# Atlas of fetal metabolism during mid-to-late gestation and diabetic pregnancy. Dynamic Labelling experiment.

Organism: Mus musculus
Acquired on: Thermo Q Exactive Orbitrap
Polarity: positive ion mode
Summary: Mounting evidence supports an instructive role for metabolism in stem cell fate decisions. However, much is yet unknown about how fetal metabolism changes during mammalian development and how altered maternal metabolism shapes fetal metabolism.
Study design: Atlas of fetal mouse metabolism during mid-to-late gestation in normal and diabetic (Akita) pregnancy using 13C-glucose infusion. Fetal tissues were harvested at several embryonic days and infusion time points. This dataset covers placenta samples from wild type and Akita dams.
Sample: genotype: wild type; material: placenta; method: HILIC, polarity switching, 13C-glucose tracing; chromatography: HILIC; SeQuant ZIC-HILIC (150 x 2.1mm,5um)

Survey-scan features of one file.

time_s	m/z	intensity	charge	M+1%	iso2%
503	141.113	1.8e4	-	-	-
503	810.413	1.5e4	-	-	-
503	732.710	1.4e4	-	-	-
503	810.777	1.4e4	-	-	-
503	275.170	1.1e4	-	-	-
503	253.008	1.1e4	-	-	-
503	810.961	9.7e3	-	-	-
503	462.145	8.4e3	-	-	-
503	878.949	8.1e3	-	-	-
503	167.979	7.5e3	-	-	-
503	357.055	6.9e3	-	-	-
503	468.949	6.9e3	-	-	-
503	84.081	4.2e3	-	-	-
506	137.046	4.8e4	-	-	-
506	305.948	3.4e4	-	-	-
506	321.922	2.2e4	-	-	-
506	349.053	1.9e4	-	-	-
506	314.110	1.8e4	-	-	-
506	798.772	1.8e4	-	-	-
506	810.595	1.0e4	-	-	-
506	196.878	8.8e3	-	-	-
506	441.880	7.3e3	-	-	-
506	337.152	6.6e3	-	-	-
506	174.896	5.5e3	-	-	-
506	891.753	5.3e3	-	-	-
506	303.176	5.0e3	-	-	-
509	298.136	2.2e4	-	-	-
509	152.070	2.2e4	-	-	-
509	372.189	2.1e4	-	-	-
509	91.055	2.1e4	-	-	-
509	283.966	1.6e4	-	-	-
509	147.113	1.6e4	-	-	-
509	304.161	1.5e4	-	-	-
509	110.060	1.3e4	-	-	-
509	748.295	1.2e4	-	-	-
509	425.907	1.1e4	-	-	-
509	234.144	7.7e3	-	-	-
509	198.076	6.2e3	-	-	-
513	180.904	3.5e4	-	-	-
513	562.153	3.4e4	1	25	-
513	158.922	2.4e4	-	-	-
513	109.029	2.2e4	-	-	-
513	278.880	1.9e4	-	-	-
513	338.075	1.8e4	-	-	-
513	377.144	1.4e4	-	-	-
513	262.150	1.3e4	-	-	-
513	191.066	1.3e4	-	-	-
513	398.838	1.2e4	-	-	-
513	83.086	1.0e4	-	-	-
513	115.049	8.7e3	-	-	-
513	300.862	8.3e3	-	-	-
513	219.134	7.9e3	-	-	-
513	112.039	7.6e3	-	-	-
513	403.925	7.1e3	-	-	-
513	584.134	6.7e3	-	-	-
513	289.038	6.2e3	-	-	-
513	260.870	5.9e3	-	-	-
516	262.906	4.7e4	-	-	-
516	447.066	4.1e4	-	-	-
516	346.040	2.5e4	-	-	-
516	382.864	2.2e4	-	-	-
516	247.139	9.6e3	-	-	-
516	810.686	9.1e3	-	-	-
516	322.873	7.0e3	-	-	-
516	176.961	5.7e3	-	-	-
516	240.925	5.7e3	-	-	-
516	473.993	4.5e3	-	-	-
519	233.149	2.6e4	-	-	-
519	204.134	1.3e4	-	-	-
519	300.891	9.0e3	-	-	-
519	244.896	7.5e3	-	-	-
519	256.074	5.5e3	-	-	-
519	286.028	4.6e3	-	-	-
523	232.140	3.8e4	-	-	-
523	631.148	3.5e4	1	24	-
523	178.992	2.5e4	-	-	-
523	283.018	2.4e4	1	25	-
523	653.129	1.2e4	-	-	-
523	200.974	1.2e4	-	-	-
523	290.145	1.1e4	-	-	-
523	320.932	7.4e3	-	-	-
523	246.036	6.1e3	-	-	-
523	249.046	5.6e3	-	-	-
523	209.060	4.1e3	-	-	-
523	163.039	3.2e3	-	-	-
526	506.097	5.1e4	1	17	-
526	219.005	2.9e4	-	-	-
526	405.198	2.3e4	1	20	-
526	528.079	1.3e4	-	-	-
526	221.011	9.2e3	-	-	-
526	237.015	8.5e3	-	-	-
526	145.049	8.3e3	-	-	-
526	222.015	7.4e3	-	-	-
526	140.995	7.3e3	-	-	-
526	183.974	5.6e3	-	-	-
526	85.029	5.1e3	-	-	-
526	322.844	4.7e3	-	-	-
526	130.123	4.7e3	-	-	-
526	211.067	4.3e3	-	-	-
526	115.964	4.3e3	-	-	-
526	185.153	3.6e3	-	-	-
530	219.026	5.7e4	-	-	-
530	181.008	2.8e4	-	-	-
530	252.992	1.8e4	-	-	-
530	284.888	1.8e4	-	-	-
530	274.973	1.8e4	-	-	-
530	144.993	1.6e4	-	-	-
530	273.036	1.3e4	-	-	-
530	220.008	1.3e4	-	-	-
530	323.010	1.2e4	-	-	-
530	313.029	1.2e4	-	-	-
530	216.066	1.2e4	-	-	-
530	550.061	6.5e3	-	-	-
530	303.047	6.3e3	-	-	-
530	372.951	6.0e3	-	-	-
530	394.933	5.6e3	-	-	-
530	231.011	5.6e3	-	-	-
530	162.998	5.6e3	-	-	-
530	285.120	4.5e3	-	-	-
530	157.122	3.6e3	-	-	-
530	198.943	3.4e3	-	-	-
533	522.201	3.9e4	1	24	-
533	291.129	3.6e4	-	-	-
533	325.112	2.9e4	-	-	-
533	198.027	1.4e4	-	-	-
533	354.035	1.1e4	-	-	-
533	116.143	8.6e3	-	-	-
533	286.989	8.0e3	-	-	-
533	265.008	7.9e3	-	-	-
533	647.114	5.6e3	-	-	-
533	708.252	5.3e3	-	-	-
533	404.846	3.7e3	-	-	-
533	137.065	3.2e3	-	-	-
536	527.157	6.0e4	1	23	-
536	146.980	1.8e4	-	-	-
536	543.131	1.3e4	-	-	-
536	730.235	1.2e4	1	31	-
536	487.164	1.1e4	-	-	-
536	306.870	1.1e4	-	-	-
536	738.243	9.6e3	-	-	-
536	247.964	5.6e3	-	-	-
536	103.087	3.9e3	-	-	-
539	584.087	5.0e4	1	36	21
539	589.043	4.2e4	1	34	24
539	422.035	3.8e4	-	-	-
539	212.105	3.7e4	-	-	-
539	611.024	2.5e4	1	37	24
539	97.029	2.3e4	-	-	-
539	587.097	1.4e4	-	-	-
539	590.107	1.3e4	-	-	-
539	987.909	1.3e4	-	-	-
539	633.005	1.3e4	-	-	-
539	595.062	1.2e4	-	-	-
539	592.052	1.2e4	-	-	-
539	617.044	9.6e3	-	-	-
539	567.060	8.2e3	-	-	-
539	292.981	8.0e3	-	-	-
539	614.034	7.5e3	-	-	-
539	404.094	7.0e3	-	-	-
539	307.032	6.1e3	-	-	-
539	282.870	5.9e3	-	-	-
539	220.896	5.5e3	-	-	-
539	171.101	4.3e3	-	-	-
539	165.091	3.7e3	-	-	-
543	449.076	5.5e4	-	-	-
543	618.197	5.2e4	-	-	-
543	706.224	3.6e4	-	-	-
543	445.163	3.2e4	1	19	-
543	102.128	2.7e4	-	-	-
543	205.118	2.6e4	-	-	-
543	705.938	2.5e4	-	-	-
543	471.058	1.9e4	-	-	-
543	618.448	1.6e4	-	-	-
543	706.510	1.5e4	-	-	-
543	202.885	1.5e4	-	-	-
543	134.045	1.3e4	-	-	-
543	242.878	1.1e4	-	-	-
543	988.511	1.1e4	-	-	-
543	298.052	9.2e3	-	-	-
543	823.426	9.0e3	3	107	-
543	493.040	9.0e3	-	-	-
543	461.137	8.6e3	-	-	-
543	116.107	8.4e3	-	-	-
543	465.050	8.3e3	-	-	-
543	483.013	6.9e3	-	-	-
543	124.112	3.4e3	-	-	-
547	618.072	6.2e4	-	-	-
547	617.821	5.1e4	2	64	-
547	706.080	3.7e4	-	-	-
547	706.367	2.9e4	-	-	-
547	988.111	2.0e4	-	-	-
547	617.696	1.8e4	-	-	-
547	988.313	1.6e4	-	-	-
547	823.593	1.5e4	-	-	-
547	706.653	1.3e4	-	-	-
547	618.573	1.3e4	-	-	-
547	823.927	1.1e4	-	-	-
547	705.794	1.0e4	-	-	-
547	94.065	4.3e3	-	-	-
547	252.055	3.8e3	-	-	-
